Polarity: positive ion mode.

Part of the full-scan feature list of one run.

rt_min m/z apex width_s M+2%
12.80 242.895 8.1e0 4 -
12.80 102.008 6.8e0 5 -
12.80 153.001 3.0e0 7 -
12.81 109.975 2.0e0 4 -
12.82 337.273 3.6e1 6 -
12.82 101.074 1.4e1 8 -
12.82 338.296 8.1e0 5 -
12.82 102.121 6.1e0 5 -
12.82 110.954 3.0e0 5 -
12.83 115.964 3.3e1 10 -
12.83 130.963 1.4e1 3 -
12.83 137.966 1.2e1 3 -
12.83 556.457 5.1e0 3 -
12.84 142.993 1.6e1 4 -
12.84 172.976 3.0e0 6 -
12.85 243.882 2.8e1 5 -
12.85 101.069 1.4e1 6 -
12.86 241.884 2.9e1 11 -
12.86 158.001 8.0e0 3 -
12.87 128.952 1.7e1 17 -
12.87 112.341 4.1e0 5 -
12.87 293.886 3.0e0 6 -
12.88 101.012 8.1e0 3 -
12.88 114.024 5.0e0 5 -
12.88 451.364 4.1e0 4 -
12.88 228.226 3.0e0 3 -
12.90 340.362 1.0e1 4 -
12.90 113.965 3.6e1 11 -
12.90 117.958 1.1e1 5 -
12.91 140.996 3.8e1 5 -
12.91 146.983 5.1e0 4 -
12.92 102.090 4.1e0 4 -
12.93 165.984 1.9e1 5 -
12.93 140.954 1.4e1 3 -
12.94 158.964 4.2e1 15 -
12.95 407.347 8.1e0 4 -
12.95 195.992 6.1e0 5 -
12.95 142.956 4.1e0 5 -
12.95 365.809 3.0e0 8 -
12.95 111.703 5.1e0 7 -
12.95 110.518 5.1e0 5 -
12.95 570.440 3.0e0 5 -
12.96 110.016 3.0e1 5 -
12.96 101.504 1.1e1 5 -
12.96 258.894 8.1e0 6 -
12.97 141.960 3.9e1 5 -
12.97 424.363 1.1e1 4 -
12.98 153.982 8.1e0 6 -
12.98 231.950 6.1e0 3 -
12.99 145.960 2.6e1 4 -
12.99 165.987 1.6e1 4 -
12.99 245.887 1.3e1 7 -
12.99 100.964 8.0e0 4 -
12.99 185.982 7.1e0 3 -
13.00 145.956 2.2e1 5 -
13.00 112.447 3.0e0 3 -
13.01 113.963 3.5e1 6 -
13.01 430.325 5.1e0 5 -
13.02 182.964 3.8e1 6 -
13.02 487.303 3.0e0 5 -
13.03 137.963 1.1e1 3 -
13.03 158.002 7.1e0 9 -
13.03 139.029 3.0e0 5 -
13.04 144.985 1.2e1 7 -
13.04 195.988 5.6e0 5 -
13.04 295.900 5.1e0 4 -
13.05 154.967 1.7e1 5 -
13.05 101.072 1.5e1 5 -
13.06 109.025 4.1e0 4 -
13.06 145.956 2.4e1 5 -
13.06 223.991 2.3e1 12 -
13.06 100.955 8.1e0 5 -
13.06 335.265 7.1e0 5 -
13.06 376.790 3.0e0 4 -
13.06 110.513 3.0e0 7 -
13.06 634.471 3.0e0 5 -
13.07 153.960 9.1e0 9 -
13.07 109.522 5.1e0 5 -
13.08 113.966 2.7e1 25 -
13.08 165.989 2.1e1 10 -
13.09 113.016 2.7e1 21 -
13.10 263.236 7.1e0 5 -
13.10 465.204 4.1e0 4 -
13.10 111.928 3.0e0 5 -
13.11 340.357 1.2e1 4 -
13.11 102.031 7.1e0 4 -
13.11 114.074 6.1e0 4 -
13.12 102.133 7.8e0 4 -
13.12 112.841 3.0e0 5 -
13.12 140.958 1.2e1 4 -
13.12 114.015 1.0e1 8 -
13.12 531.389 6.0e0 3 -
13.12 131.528 3.0e0 3 -
13.13 101.011 1.3e1 6 -
13.13 112.120 5.1e0 6 -
13.13 256.865 5.1e0 5 -
13.14 115.968 2.6e1 11 -
13.14 137.961 9.3e0 5 -
13.15 154.983 2.1e1 3 -
13.16 182.968 3.9e1 11 -
